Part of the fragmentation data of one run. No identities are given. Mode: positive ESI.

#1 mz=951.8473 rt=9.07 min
606.5529:100 900.7714:73 616.5010:68 776.6464:56 605.5492:51 618.5162:47 940.7690:40 615.4974:36 809.6238:29 617.5123:25

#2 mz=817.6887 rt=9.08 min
817.6903:100 722.6270:68 561.4498:35 589.4819:32 603.5334:29 423.3459:20 523.4706:18 277.2163:18 425.3631:18 421.3315:12

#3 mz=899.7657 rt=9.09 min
899.7601:100 862.7477:24 615.4956:21 589.4798:16 617.5106:15 605.5467:13 881.7498:8 551.5024:8 762.6572:6 277.2158:5

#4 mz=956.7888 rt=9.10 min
956.7812:100 905.7559:19 921.7509:19 950.7988:13 938.7755:8 903.7399:8 601.5175:7 605.5486:6 627.5324:6 639.4951:5

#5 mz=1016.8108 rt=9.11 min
1016.8120:100 997.7946:51 991.8038:14 605.5488:6 607.5648:6 837.6522:6 937.7090:5 603.5333:4 631.5651:3 606.5542:3

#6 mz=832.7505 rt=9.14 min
829.7276:100 573.4872:86 551.5031:50 811.7145:22 533.4177:21 261.2217:18 534.4230:17 508.4072:15 507.4050:12 578.5202:11

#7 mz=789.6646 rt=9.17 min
771.6466:100 789.6551:28 533.4182:19 515.4079:13 507.4025:13 577.5177:9 467.3741:9 729.5999:7

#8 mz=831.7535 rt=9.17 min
533.4167:100 771.6496:98 507.4034:67 789.6470:67 575.4841:49 577.5175:48 589.4786:25 574.4893:24 537.4884:22 813.7241:15

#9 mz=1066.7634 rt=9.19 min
1066.7697:100 986.7599:83 947.7941:65 195.0351:25 968.7714:8 577.5156:7 940.7021:4 196.0385:3 929.7729:3 601.5191:3

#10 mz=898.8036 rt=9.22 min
616.4999:100 880.7460:93 615.4969:59 604.5370:55 603.5329:35 614.4862:32 613.4832:23 798.6682:18 618.5146:17 881.7579:17

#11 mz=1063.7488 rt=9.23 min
973.8170:100 1063.7529:17 195.0356:10 955.8135:5

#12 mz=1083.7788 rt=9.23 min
973.8177:100 195.0355:51 1083.7764:50 1063.7559:32 1065.7646:8 1003.7656:4 955.8058:4

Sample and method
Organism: Rattus norvegicus
Preparation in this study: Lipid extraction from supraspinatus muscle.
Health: rotator cuff tear
Time: 60 days after surgery
Setting: left shoulder
Material: supraspinatus muscle
Title: Metabolomics Workbench ST000666 - GNPS - Rat Rotator Cuff Lipidomics
Tags: Metabolomics Workbench, ST000666, MS analysis
MassIVE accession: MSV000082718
